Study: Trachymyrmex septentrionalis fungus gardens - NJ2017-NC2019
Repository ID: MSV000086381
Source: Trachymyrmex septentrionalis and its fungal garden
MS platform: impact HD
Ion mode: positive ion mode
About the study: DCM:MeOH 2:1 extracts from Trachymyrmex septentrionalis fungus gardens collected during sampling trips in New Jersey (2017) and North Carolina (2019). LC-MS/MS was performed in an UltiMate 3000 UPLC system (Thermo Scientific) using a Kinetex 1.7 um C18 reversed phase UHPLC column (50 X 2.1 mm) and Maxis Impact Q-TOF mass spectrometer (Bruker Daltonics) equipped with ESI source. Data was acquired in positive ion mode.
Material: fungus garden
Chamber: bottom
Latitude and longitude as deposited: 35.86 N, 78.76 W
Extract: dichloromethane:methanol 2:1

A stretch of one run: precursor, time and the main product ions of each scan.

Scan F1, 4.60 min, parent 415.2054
{"peak_list": [[119.0595, 100], [209.1000, 21], [135.0562, 14], [107.0580, 11], [120.0626, 9], [181.0658, 8], [194.0749, 5], [178.0796, 5], [168.0574, 4], [91.0247, 4], [133.0414, 3], [166.0419, 3], [173.1115, 3], [177.0335, 2]]}

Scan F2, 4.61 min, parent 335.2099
{"peak_list": [[335.2096, 100], [333.1942, 11], [173.1128, 8], [135.0912, 8], [294.2307, 6], [147.0982, 6], [147.0556, 6], [131.0609, 5], [133.0781, 5]]}

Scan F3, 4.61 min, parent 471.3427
{"peak_list": [[201.1461, 100], [205.1413, 58], [187.1283, 57], [189.1455, 53], [145.0783, 47], [159.0954, 44], [175.1280, 41], [107.0585, 41], [121.0753, 40], [119.0587, 36], [173.1123, 36], [203.1609, 33], [147.0936, 32], [133.0769, 31]]}

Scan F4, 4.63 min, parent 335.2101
{"peak_list": [[335.2098, 100], [119.0582, 12], [333.1956, 6], [202.0941, 6], [133.0780, 5], [145.0789, 5], [123.0912, 5], [173.1115, 5], [107.0570, 5], [300.2021, 4], [151.0506, 4], [102.0634, 4]]}

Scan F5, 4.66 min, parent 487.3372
{"peak_list": [[485.3217, 100], [467.3112, 21], [487.3381, 20], [173.1131, 12], [159.0947, 11], [187.1294, 11], [216.0590, 10], [161.1108, 9], [175.1277, 8], [201.1471, 8], [468.3160, 8], [119.0598, 8], [133.0763, 8], [189.1451, 8]]}

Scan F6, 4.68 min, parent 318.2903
{"peak_list": [[282.2662, 100], [270.2671, 43], [300.2796, 42], [264.2544, 37], [252.2561, 35], [254.2712, 31], [283.2710, 18], [318.2906, 18], [95.0570, 12], [109.0731, 11], [301.2841, 11], [81.0397, 10], [79.0223, 10], [121.0753, 10]]}

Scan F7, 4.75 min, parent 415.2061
{"peak_list": [[119.0596, 100], [135.0560, 14], [133.0397, 10], [120.0637, 8], [209.1015, 7], [107.0575, 7], [161.1112, 5], [133.0776, 5], [145.0771, 4], [396.3582, 4], [105.0422, 4], [184.0530, 3], [93.0398, 3], [181.0645, 3]]}

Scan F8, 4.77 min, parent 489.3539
{"peak_list": [[201.1465, 100], [175.1288, 58], [159.0954, 56], [189.1452, 56], [133.0774, 50], [187.1292, 49], [145.0788, 49], [161.1110, 49], [121.0755, 48], [173.1121, 47], [147.0946, 41], [203.1622, 36], [119.0596, 36], [135.0941, 35]]}

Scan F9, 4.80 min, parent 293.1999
{"peak_list": [[293.1998, 100], [121.0413, 11], [137.0355, 11], [93.0404, 9], [151.0897, 8], [119.0575, 6], [79.0225, 6], [95.0586, 5], [95.0204, 5], [117.0449, 5], [149.0735, 4], [165.0726, 4], [147.0936, 4], [159.0929, 4]]}

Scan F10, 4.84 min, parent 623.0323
{"peak_list": [[623.0320, 100], [540.0046, 95], [477.9853, 33], [558.0148, 32], [475.9895, 24], [393.9639, 21], [455.9835, 19], [413.9709, 13], [331.9448, 12], [415.9662, 11], [541.0093, 9], [351.9504, 9], [289.9320, 8], [457.9800, 7]]}

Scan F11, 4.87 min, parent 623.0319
{"peak_list": [[623.0319, 100], [540.0039, 99], [477.9867, 36], [558.0160, 33], [393.9648, 24], [475.9903, 22], [455.9833, 20], [413.9697, 14], [415.9641, 14], [331.9438, 13], [541.0068, 9], [289.9326, 9], [351.9502, 7], [457.9797, 6]]}

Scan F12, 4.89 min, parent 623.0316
{"peak_list": [[623.0323, 100], [540.0039, 98], [477.9855, 42], [558.0151, 29], [393.9643, 26], [475.9897, 24], [455.9832, 19], [413.9697, 16], [415.9679, 15], [331.9441, 12], [541.0061, 10], [351.9503, 10], [457.9815, 7], [289.9315, 6]]}

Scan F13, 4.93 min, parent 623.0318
{"peak_list": [[623.0309, 100], [540.0045, 89], [477.9857, 34], [558.0151, 29], [393.9649, 21], [455.9825, 19], [475.9916, 18], [415.9682, 13], [331.9451, 11], [541.0073, 10], [413.9706, 10], [351.9503, 6], [565.2381, 6], [457.9786, 5]]}

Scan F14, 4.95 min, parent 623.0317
{"peak_list": [[623.0322, 100], [540.0046, 85], [477.9860, 34], [558.0159, 27], [475.9891, 20], [393.9643, 20], [455.9828, 15], [413.9704, 12], [415.9656, 11], [610.2418, 10], [541.0065, 9], [331.9441, 9], [565.2390, 8], [351.9518, 8]]}

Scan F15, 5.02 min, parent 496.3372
{"peak_list": [[184.0543, 100], [104.0792, 24], [496.3353, 17], [493.3199, 10], [185.0573, 6], [478.3276, 6], [124.9740, 6], [313.2632, 5], [494.3315, 3], [86.0661, 3], [258.0946, 3], [493.2737, 3], [371.2076, 2], [479.3255, 2]]}

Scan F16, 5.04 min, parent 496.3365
{"peak_list": [[184.0543, 100], [104.0785, 18], [496.3388, 13], [493.3222, 11], [86.0665, 7], [185.0569, 7], [124.9751, 7], [494.3203, 7], [313.2634, 6], [478.3231, 5], [455.3120, 3], [371.2105, 3], [95.0554, 3], [325.2007, 3]]}

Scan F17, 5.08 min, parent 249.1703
{"peak_list": [[193.1038, 100], [249.1705, 49], [124.0623, 28], [137.0354, 22], [133.0409, 21], [105.0421, 11], [147.0979, 7], [194.1114, 7], [148.0629, 4], [175.0908, 4], [93.0412, 4]]}

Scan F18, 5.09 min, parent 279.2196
{"peak_list": [[95.0565, 100], [81.0392, 88], [67.0205, 62], [79.0226, 28], [93.0411, 28], [109.0732, 27], [121.0762, 22], [131.0631, 21], [107.0570, 20], [135.0937, 17], [123.0908, 14], [133.0752, 12], [149.1091, 12], [119.0590, 11]]}

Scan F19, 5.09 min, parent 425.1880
{"peak_list": [[216.0589, 100], [425.1877, 54], [217.0645, 20], [203.0499, 13], [201.0342, 9], [176.0231, 8], [213.0734, 4], [209.0993, 3], [234.0700, 3], [159.0967, 3], [189.0330, 3], [218.0687, 3], [231.0867, 3]]}

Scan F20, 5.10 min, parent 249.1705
{"peak_list": [[193.1040, 100], [137.0356, 36], [249.1714, 28], [124.0630, 19], [175.0916, 8], [194.1099, 8], [194.0759, 6], [135.0573, 6], [131.0593, 6], [148.0642, 5], [159.0583, 5]]}

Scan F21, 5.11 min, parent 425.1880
{"peak_list": [[216.0591, 100], [425.1880, 38], [217.0643, 19], [201.0347, 11], [203.0503, 11], [176.0248, 8], [213.0723, 4], [231.0831, 3], [234.0702, 2], [189.0341, 2], [173.0367, 2], [209.1015, 2]]}

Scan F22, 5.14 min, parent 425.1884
{"peak_list": [[216.0590, 100], [425.1881, 36], [217.0643, 18], [201.0339, 10], [203.0503, 10], [176.0248, 9], [231.0845, 4], [213.0698, 3], [234.0705, 2], [218.0687, 2]]}

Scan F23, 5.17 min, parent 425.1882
{"peak_list": [[216.0590, 100], [425.1881, 38], [217.0651, 17], [201.0348, 13], [176.0250, 11], [203.0496, 10], [234.0706, 4], [213.0723, 4], [231.0819, 4], [189.0331, 3], [218.0654, 3], [202.0369, 2], [394.3038, 2]]}

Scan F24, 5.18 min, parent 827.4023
{"peak_list": [[425.1873, 100], [184.0536, 74], [426.1889, 21], [216.0586, 17], [349.2286, 14], [825.5147, 10], [357.1973, 8], [427.1923, 7], [209.1001, 7], [217.0685, 5], [810.5334, 5], [350.2257, 5], [339.1895, 5], [824.5003, 5]]}

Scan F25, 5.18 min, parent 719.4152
{"peak_list": [[425.1879, 100], [317.1994, 38], [426.1917, 25], [216.0592, 16], [184.0546, 9], [349.2256, 8], [318.2025, 7], [209.1004, 6], [203.0511, 4], [427.1976, 4], [217.0662, 4], [319.2113, 3], [719.4207, 2], [176.0254, 2]]}

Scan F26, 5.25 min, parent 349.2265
{"peak_list": [[349.2260, 100], [333.3180, 17], [347.2473, 5], [121.0730, 4], [334.3198, 4], [347.1916, 3], [209.1037, 3], [308.2543, 3]]}

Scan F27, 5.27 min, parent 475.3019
{"peak_list": [[179.0865, 100], [303.2203, 37], [161.0744, 30], [215.1266, 22], [233.1370, 20], [180.0918, 20], [189.0721, 11], [137.0360, 11], [133.0753, 10], [173.1127, 9], [125.1066, 9], [207.0839, 8], [147.0938, 8], [243.1213, 8]]}

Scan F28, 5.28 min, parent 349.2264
{"peak_list": [[349.2254, 100], [333.3188, 12], [347.2085, 10], [347.2506, 9], [133.0764, 7], [209.0975, 5], [123.0523, 4], [347.1670, 4]]}

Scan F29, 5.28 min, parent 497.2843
{"peak_list": [[497.2841, 100], [371.2118, 57], [325.2047, 17], [372.2156, 15], [353.2014, 11], [495.3231, 8], [326.2018, 3], [229.0674, 3], [184.0547, 3], [494.3365, 2], [354.2028, 2], [453.2867, 2], [494.2871, 1], [370.2007, 1]]}

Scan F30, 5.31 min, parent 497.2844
{"peak_list": [[497.2841, 100], [371.2108, 61], [372.2154, 18], [325.2050, 16], [353.2001, 12], [495.3336, 11], [481.2906, 4], [326.2089, 3], [354.2072, 2], [95.0587, 2], [184.0554, 2], [229.0671, 2], [119.0597, 2], [107.0595, 2]]}

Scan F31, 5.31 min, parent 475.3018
{"peak_list": [[473.3406, 100], [179.0875, 22], [215.1274, 7], [107.0585, 7], [303.2206, 7], [475.2999, 6], [119.0592, 5], [189.0726, 5], [187.1288, 5], [145.0776, 5], [109.0739, 5], [184.0547, 5], [189.1444, 4], [133.0762, 4]]}

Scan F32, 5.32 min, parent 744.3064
{"peak_list": [[520.2450, 100], [744.3048, 64], [591.2601, 50], [460.2211, 45], [492.2488, 43], [592.2670, 43], [521.2472, 38], [505.2218, 24], [461.2260, 24], [493.2538, 17], [559.2333, 16], [531.2359, 16], [593.2649, 14], [519.2365, 12]]}

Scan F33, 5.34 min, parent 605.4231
{"peak_list": [[605.4242, 100], [603.3766, 2], [578.2181, 2], [602.4210, 2], [133.0762, 2], [153.0686, 2], [95.0561, 1], [109.0723, 1], [269.1768, 1], [184.0526, 1], [547.2350, 1], [309.1648, 1], [409.3376, 1], [295.2183, 1]]}

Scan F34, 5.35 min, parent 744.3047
{"peak_list": [[520.2448, 100], [744.3035, 58], [591.2559, 57], [460.2211, 53], [592.2629, 49], [492.2476, 42], [521.2473, 33], [593.2725, 21], [559.2362, 21], [505.2188, 20], [461.2269, 18], [493.2509, 17], [531.2377, 14], [184.0524, 13]]}

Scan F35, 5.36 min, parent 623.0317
{"peak_list": [[623.0322, 100], [540.0046, 81], [483.3647, 44], [477.9861, 30], [558.0159, 28], [475.9893, 18], [393.9645, 18], [455.9826, 15], [484.3684, 11], [413.9710, 11], [415.9669, 11], [541.0070, 10], [331.9452, 10], [351.9521, 7]]}

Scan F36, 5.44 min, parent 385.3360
{"peak_list": [[268.2874, 100], [130.0250, 92], [148.0372, 67], [310.3015, 59], [84.0134, 44], [102.0273, 36], [292.2879, 30], [311.2997, 29], [385.3347, 25], [269.2905, 19], [95.0560, 15], [97.0362, 15], [109.0739, 14], [149.1107, 11]]}

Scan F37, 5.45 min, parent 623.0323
{"peak_list": [[623.0308, 100], [540.0043, 86], [477.9854, 34], [558.0150, 25], [475.9901, 19], [455.9826, 16], [393.9629, 15], [413.9713, 10], [415.9685, 10], [541.0055, 10], [331.9446, 9], [457.9793, 7], [351.9537, 6], [289.9327, 6]]}

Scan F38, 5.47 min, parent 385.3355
{"peak_list": [[268.2871, 100], [310.2993, 51], [130.0255, 44], [148.0371, 34], [84.0136, 31], [292.2870, 22], [311.2979, 20], [102.0268, 17], [269.2911, 17], [95.0561, 13], [385.3367, 13], [109.0737, 13], [121.0752, 11], [97.0363, 11]]}

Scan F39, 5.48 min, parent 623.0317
{"peak_list": [[623.0325, 100], [540.0044, 90], [477.9837, 33], [558.0154, 30], [455.9818, 20], [393.9645, 19], [475.9891, 19], [413.9708, 13], [621.3968, 12], [415.9672, 11], [331.9444, 10], [541.0070, 10], [351.9506, 8], [605.2405, 8]]}

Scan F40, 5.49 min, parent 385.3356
{"peak_list": [[268.2872, 100], [310.3003, 63], [292.2900, 30], [311.2978, 27], [269.2907, 25], [385.3371, 18], [130.0269, 11], [81.0384, 11], [148.0384, 11], [149.1086, 11], [103.0222, 10], [97.0720, 9], [84.0136, 9], [82.0353, 9]]}

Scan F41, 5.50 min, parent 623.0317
{"peak_list": [[623.0321, 100], [540.0038, 87], [477.9857, 34], [558.0156, 28], [475.9901, 20], [393.9630, 20], [621.3965, 17], [455.9833, 16], [545.2184, 12], [605.2408, 12], [413.9721, 12], [415.9661, 12], [331.9452, 11], [541.0078, 9]]}

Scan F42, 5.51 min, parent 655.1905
{"peak_list": [[595.1666, 100], [467.3690, 56], [597.1660, 55], [596.1724, 34], [599.1639, 29], [468.3706, 24], [598.1674, 23], [184.0540, 20], [655.1902, 17], [626.1497, 13], [652.4460, 12], [621.3947, 11], [109.0741, 9], [155.0846, 9]]}

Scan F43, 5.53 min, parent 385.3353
{"peak_list": [[268.2864, 100], [310.2991, 56], [292.2862, 23], [311.2977, 19], [269.2924, 17], [385.3304, 14], [282.3028, 10], [97.0716, 8], [83.0545, 8], [109.0739, 7], [293.2834, 7], [149.1089, 7], [105.0419, 6], [95.0574, 5]]}

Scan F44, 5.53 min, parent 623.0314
{"peak_list": [[623.0322, 100], [540.0037, 93], [477.9859, 34], [558.0147, 26], [475.9898, 21], [393.9647, 19], [621.3968, 19], [455.9831, 15], [413.9706, 13], [331.9443, 11], [415.9670, 11], [545.2170, 10], [351.9498, 10], [605.2387, 9]]}

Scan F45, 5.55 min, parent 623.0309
{"peak_list": [[623.0316, 100], [540.0049, 93], [477.9858, 38], [558.0152, 31], [621.3976, 30], [393.9633, 22], [475.9894, 21], [455.9834, 17], [413.9696, 14], [415.9675, 14], [331.9439, 10], [541.0070, 9], [351.9512, 9], [289.9315, 7]]}

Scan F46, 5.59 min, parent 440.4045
{"peak_list": [[340.3117, 100], [283.2514, 81], [440.4032, 50], [341.3160, 32], [300.2784, 26], [284.2533, 18], [133.0773, 16], [147.0938, 15], [159.0960, 14], [123.0907, 14], [175.1294, 14], [161.1104, 13], [135.0925, 13], [102.0626, 12]]}

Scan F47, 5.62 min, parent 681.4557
{"peak_list": [[681.4554, 100], [184.0542, 63], [679.4385, 23], [641.3841, 18], [678.4254, 9], [642.3855, 9], [185.0573, 4], [186.0598, 2], [125.0706, 2], [647.4153, 2], [195.0839, 2], [539.3959, 2], [643.3844, 2], [314.2625, 1]]}

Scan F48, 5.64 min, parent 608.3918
{"peak_list": [[467.3691, 100], [549.2491, 40], [591.2598, 39], [468.3734, 25], [155.0843, 16], [592.2618, 14], [109.0737, 14], [606.4092, 14], [605.4000, 13], [427.3502, 13], [550.2532, 12], [519.2311, 11], [239.2221, 10], [531.2284, 10]]}

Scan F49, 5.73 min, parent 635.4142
{"peak_list": [[635.4132, 100], [633.4164, 8], [493.3854, 4], [632.4238, 4], [607.2559, 3], [547.2344, 3], [566.2461, 2], [552.2380, 2], [579.2552, 2], [561.2450, 2], [577.2485, 2], [109.0740, 2], [184.0560, 2], [279.2183, 2]]}

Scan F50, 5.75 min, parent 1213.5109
{"peak_list": [[607.2552, 100], [608.2587, 39], [609.2639, 15], [610.2726, 3]]}

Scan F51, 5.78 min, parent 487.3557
{"peak_list": [[487.3570, 100], [469.3266, 49], [470.3307, 17], [423.3202, 15], [424.3237, 6], [485.3178, 4], [381.3081, 4], [471.3352, 3], [285.1741, 3], [137.1072, 2], [441.3327, 2], [427.3144, 2], [107.0565, 2], [179.0854, 2]]}

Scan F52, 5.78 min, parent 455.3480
{"peak_list": [[203.1615, 100], [189.1452, 64], [191.1607, 49], [201.1452, 42], [147.0945, 37], [133.0771, 37], [135.0925, 33], [121.0751, 27], [107.0581, 25], [161.1123, 24], [159.0951, 24], [119.0592, 24], [163.1264, 23], [109.0744, 22]]}

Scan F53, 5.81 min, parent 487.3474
{"peak_list": [[469.3272, 100], [423.3200, 34], [470.3321, 30], [424.3249, 12], [137.1080, 6], [485.3187, 6], [471.3337, 5], [381.3065, 5], [427.3158, 5], [133.0780, 4], [485.1082, 4], [439.3158, 4], [149.1095, 4], [333.1978, 3]]}

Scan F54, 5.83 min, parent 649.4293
{"peak_list": [[649.4293, 100], [184.0538, 9], [647.4177, 6], [579.2250, 3], [566.2506, 2], [646.4310, 2], [594.2465, 2], [593.2357, 2], [621.2349, 2], [331.2158, 1], [511.3921, 1], [209.1003, 1], [279.2237, 1], [353.1870, 1]]}

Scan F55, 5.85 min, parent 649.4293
{"peak_list": [[649.4301, 100], [647.4193, 10], [647.4430, 9], [184.0534, 8], [579.2273, 5], [635.2538, 5], [646.3950, 3], [646.4385, 2], [594.2456, 2], [603.2286, 2], [566.2506, 2], [575.2271, 2], [621.2343, 2], [279.2194, 2]]}

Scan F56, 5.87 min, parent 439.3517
{"peak_list": [[203.1613, 100], [191.1611, 59], [189.1454, 54], [201.1467, 26], [147.0938, 25], [137.1091, 23], [149.1107, 21], [133.0767, 20], [205.1762, 20], [175.1301, 19], [135.0932, 19], [439.3524, 18], [95.0562, 18], [119.0593, 18]]}

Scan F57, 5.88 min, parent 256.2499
{"peak_list": [[256.2495, 100], [102.0631, 12], [88.0459, 12], [116.0810, 6], [144.1136, 3], [162.1041, 2], [74.0271, 2], [130.0981, 2], [107.0568, 2], [158.1310, 2], [172.1506, 1], [105.0402, 1], [100.0464, 1]]}

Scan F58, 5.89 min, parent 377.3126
{"peak_list": [[157.0797, 100], [377.3126, 67], [159.0957, 52], [158.0829, 17], [253.1784, 16], [171.0962, 15], [251.1636, 14], [81.0378, 12], [197.1139, 12], [237.1487, 12], [142.0542, 12], [199.1308, 11], [183.0978, 11], [252.1723, 9]]}

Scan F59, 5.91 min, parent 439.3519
{"peak_list": [[203.1616, 100], [191.1609, 54], [189.1455, 39], [205.1772, 23], [147.0942, 20], [135.0924, 20], [149.1097, 20], [133.0771, 19], [204.1656, 17], [121.0757, 16], [161.1118, 16], [119.0593, 15], [163.1274, 15], [201.1474, 14]]}

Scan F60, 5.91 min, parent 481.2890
{"peak_list": [[481.2885, 100], [355.2160, 49], [356.2191, 13], [373.2283, 3], [357.2214, 2], [479.3111, 2], [168.0448, 1]]}

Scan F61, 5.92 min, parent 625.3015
{"peak_list": [[622.0291, 100], [623.0314, 25], [540.0043, 14], [538.2554, 6], [477.9854, 6], [558.0135, 5], [565.2469, 4], [393.9642, 4], [475.9904, 3], [455.9834, 3], [541.0064, 3], [413.9709, 3], [566.2487, 3], [623.2826, 3]]}

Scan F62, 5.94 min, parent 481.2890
{"peak_list": [[481.2887, 100], [355.2159, 50], [356.2193, 12], [373.2273, 2], [357.2238, 2]]}

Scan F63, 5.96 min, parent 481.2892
{"peak_list": [[481.2887, 100], [355.2162, 49], [356.2196, 12], [373.2283, 2], [357.2198, 1], [479.3102, 1]]}

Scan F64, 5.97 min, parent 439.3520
{"peak_list": [[203.1620, 100], [191.1607, 67], [119.0596, 31], [189.1446, 31], [121.0749, 30], [135.0922, 30], [147.0936, 26], [133.0777, 25], [163.1282, 24], [149.1091, 22], [161.1109, 21], [439.3549, 20], [95.0569, 20], [205.1760, 19]]}

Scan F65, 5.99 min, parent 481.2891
{"peak_list": [[481.2892, 100], [355.2163, 48], [356.2189, 9], [168.0453, 4], [140.0461, 3], [479.3414, 2], [373.2289, 2], [478.3325, 2], [153.0679, 1], [357.2265, 1]]}

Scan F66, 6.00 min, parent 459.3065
{"peak_list": [[457.3457, 100], [149.1098, 22], [315.2215, 21], [456.3503, 12], [165.0709, 8], [191.0878, 8], [421.3406, 8], [163.1268, 8], [135.0933, 7], [107.0575, 7], [219.1948, 7], [316.2237, 7], [121.0754, 6], [147.0936, 6]]}

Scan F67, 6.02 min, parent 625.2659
{"peak_list": [[622.0286, 100], [623.0314, 26], [625.2651, 16], [540.0039, 14], [623.2509, 9], [538.2560, 9], [565.2441, 7], [477.9861, 6], [558.0149, 5], [566.2489, 5], [539.2577, 4], [521.2523, 4], [475.9905, 3], [393.9625, 3]]}

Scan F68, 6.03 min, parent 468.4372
{"peak_list": [[368.3440, 100], [311.2834, 61], [468.4366, 51], [369.3469, 27], [312.2879, 17], [102.0629, 14], [328.3108, 13], [453.3302, 8], [465.3275, 7], [466.3260, 5], [123.0926, 3], [329.3145, 2], [128.0816, 2], [454.3374, 2]]}

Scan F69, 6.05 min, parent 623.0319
{"peak_list": [[623.0321, 100], [540.0044, 85], [477.9865, 34], [558.0148, 31], [475.9894, 19], [393.9635, 17], [455.9839, 14], [413.9703, 10], [541.0079, 10], [415.9672, 10], [605.2397, 10], [331.9439, 10], [573.2113, 6], [351.9519, 6]]}

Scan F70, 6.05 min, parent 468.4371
{"peak_list": [[368.3453, 100], [311.2842, 57], [468.4360, 54], [369.3480, 26], [453.3320, 20], [312.2879, 18], [102.0632, 15], [328.3115, 12], [454.3335, 7], [123.0916, 4], [465.3291, 4], [412.3770, 4], [95.0554, 3], [184.1508, 3]]}

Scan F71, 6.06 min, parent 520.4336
{"peak_list": [[520.4343, 100], [477.3320, 12], [478.3331, 4], [102.0265, 4], [479.3127, 3], [517.3442, 2], [502.4249, 2], [518.3466, 2], [480.3200, 1], [153.0303, 1], [503.4235, 1], [95.0550, 1], [119.0631, 1], [518.4130, 1]]}

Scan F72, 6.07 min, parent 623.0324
{"peak_list": [[623.0320, 100], [540.0049, 94], [477.9858, 35], [558.0148, 29], [393.9638, 21], [475.9905, 20], [455.9836, 18], [415.9660, 15], [413.9715, 13], [541.0055, 12], [331.9454, 10], [289.9318, 7], [351.9522, 7], [573.2098, 7]]}

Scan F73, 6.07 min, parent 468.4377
{"peak_list": [[368.3449, 100], [311.2836, 51], [468.4366, 48], [369.3488, 27], [312.2888, 16], [328.3102, 14], [453.3313, 13], [102.0641, 10], [123.0910, 5], [454.3369, 5], [465.3310, 4], [329.3157, 4], [95.0562, 4], [466.3339, 3]]}

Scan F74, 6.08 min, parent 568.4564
{"peak_list": [[368.3437, 100], [311.2847, 31], [369.3490, 29], [568.4547, 24], [123.0908, 14], [312.2869, 8], [394.3627, 8], [565.4427, 7], [102.0632, 6], [467.3703, 4], [328.3140, 4], [109.0736, 3], [370.3510, 3], [566.4092, 3]]}

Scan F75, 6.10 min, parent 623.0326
{"peak_list": [[623.0327, 100], [540.0042, 91], [477.9869, 35], [558.0148, 29], [393.9651, 25], [455.9840, 18], [475.9901, 17], [413.9715, 15], [415.9674, 12], [573.2141, 11], [331.9442, 11], [536.2416, 11], [541.0060, 11], [351.9521, 10]]}

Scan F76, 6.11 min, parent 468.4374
{"peak_list": [[368.3451, 100], [311.2846, 74], [468.4380, 54], [369.3480, 26], [312.2874, 17], [328.3099, 13], [102.0634, 10], [123.0906, 7], [329.3115, 6], [370.3499, 5], [453.3268, 5], [95.0567, 4], [137.1084, 4], [121.0758, 3]]}

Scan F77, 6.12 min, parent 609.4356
{"peak_list": [[411.3562, 100], [393.3454, 96], [607.2532, 79], [412.3596, 37], [394.3481, 32], [589.2435, 26], [159.0950, 18], [383.3604, 17], [429.3673, 14], [173.1118, 13], [591.2588, 11], [157.0788, 11], [529.2224, 11], [175.0918, 10]]}

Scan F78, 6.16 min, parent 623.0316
{"peak_list": [[623.0320, 100], [540.0044, 48], [591.2593, 33], [536.2408, 17], [558.0152, 14], [531.2381, 14], [477.9854, 13], [592.2632, 12], [621.2719, 10], [559.2340, 10], [475.9913, 8], [519.2360, 7], [393.9637, 7], [605.2397, 7]]}

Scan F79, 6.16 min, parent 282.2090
{"peak_list": [[282.2095, 100], [134.0721, 79], [211.1180, 14], [210.1107, 13], [135.0759, 8], [170.0773, 3], [212.1231, 2], [106.0367, 2]]}

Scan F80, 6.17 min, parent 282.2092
{"peak_list": [[282.2094, 100], [134.0721, 80], [211.1181, 13], [210.1096, 11], [135.0752, 10], [170.0777, 2]]}

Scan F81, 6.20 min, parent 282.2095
{"peak_list": [[282.2095, 100], [134.0721, 86], [211.1176, 15], [210.1104, 10], [135.0757, 9]]}

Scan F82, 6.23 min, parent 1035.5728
{"peak_list": [[593.2753, 100], [1035.5730, 40], [594.2780, 35], [1002.5759, 30], [1003.5775, 20], [969.5746, 17], [259.1555, 16], [970.5770, 13], [595.2811, 9], [694.3690, 8], [260.1583, 8], [489.2065, 8], [561.2644, 8], [937.5792, 6]]}

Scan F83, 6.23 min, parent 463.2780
{"peak_list": [[463.2784, 100], [355.2161, 36], [356.2205, 7], [373.2263, 2], [165.0701, 2], [109.0733, 2], [133.0773, 1], [461.3161, 1], [357.2199, 1], [447.3425, 1], [163.1280, 1], [460.4050, 1], [123.0904, 1], [136.0959, 1]]}

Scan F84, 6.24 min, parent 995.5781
{"peak_list": [[259.1558, 100], [237.0980, 72], [703.4062, 46], [293.1634, 33], [411.2339, 21], [704.4135, 20], [993.6873, 19], [995.5781, 18], [260.1608, 18], [209.0997, 15], [593.2788, 15], [219.0854, 15], [275.1512, 14], [184.0543, 11]]}

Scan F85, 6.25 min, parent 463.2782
{"peak_list": [[463.2777, 100], [355.2159, 33], [356.2196, 10], [373.2266, 2], [131.0206, 1], [357.2227, 1], [461.3186, 1], [165.0704, 1]]}

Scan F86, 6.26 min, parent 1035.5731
{"peak_list": [[593.2747, 100], [594.2774, 31], [1035.5713, 25], [1002.5726, 24], [591.2590, 17], [259.1551, 14], [969.5750, 13], [592.2644, 11], [1003.5732, 10], [970.5793, 7], [595.2835, 6], [1033.6898, 5], [561.2612, 4], [971.5841, 4]]}

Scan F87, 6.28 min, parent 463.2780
{"peak_list": [[463.2772, 100], [355.2159, 39], [356.2191, 10], [373.2260, 2], [461.3178, 2], [131.0214, 1], [135.0927, 1], [109.0744, 1], [159.0966, 1], [357.2231, 1], [461.3507, 1], [157.0796, 1], [121.0765, 1], [445.3311, 1]]}

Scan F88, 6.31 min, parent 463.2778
{"peak_list": [[463.2780, 100], [355.2167, 37], [356.2166, 8], [461.3144, 7], [168.0453, 6], [140.0464, 4], [131.0222, 3], [191.0890, 3], [135.0941, 2], [177.0341, 2], [121.0759, 2], [165.0695, 2], [147.0911, 2], [95.0571, 2]]}

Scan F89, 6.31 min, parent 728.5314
{"peak_list": [[276.2201, 100], [548.4652, 83], [260.2232, 51], [294.2299, 51], [530.4542, 37], [184.0544, 36], [167.1214, 29], [277.2212, 26], [549.4675, 25], [272.2456, 24], [532.4704, 21], [514.4584, 20], [364.3116, 17], [247.1925, 17]]}

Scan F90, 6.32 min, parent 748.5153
{"peak_list": [[260.2232, 100], [589.4835, 48], [566.4771, 45], [514.4604, 43], [261.2086, 36], [532.4696, 35], [278.2350, 34], [231.1961, 30], [272.2465, 29], [590.4868, 25], [184.0532, 24], [313.2623, 24], [507.4011, 23], [294.2316, 23]]}

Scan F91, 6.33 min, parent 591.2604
{"peak_list": [[591.2598, 100], [533.2517, 21], [531.2385, 20], [532.2398, 11], [534.2536, 6], [589.4341, 6], [487.2478, 3], [461.2282, 2], [460.2202, 2], [505.2218, 2], [547.2729, 2], [563.2623, 2], [473.2308, 2], [459.2117, 2]]}
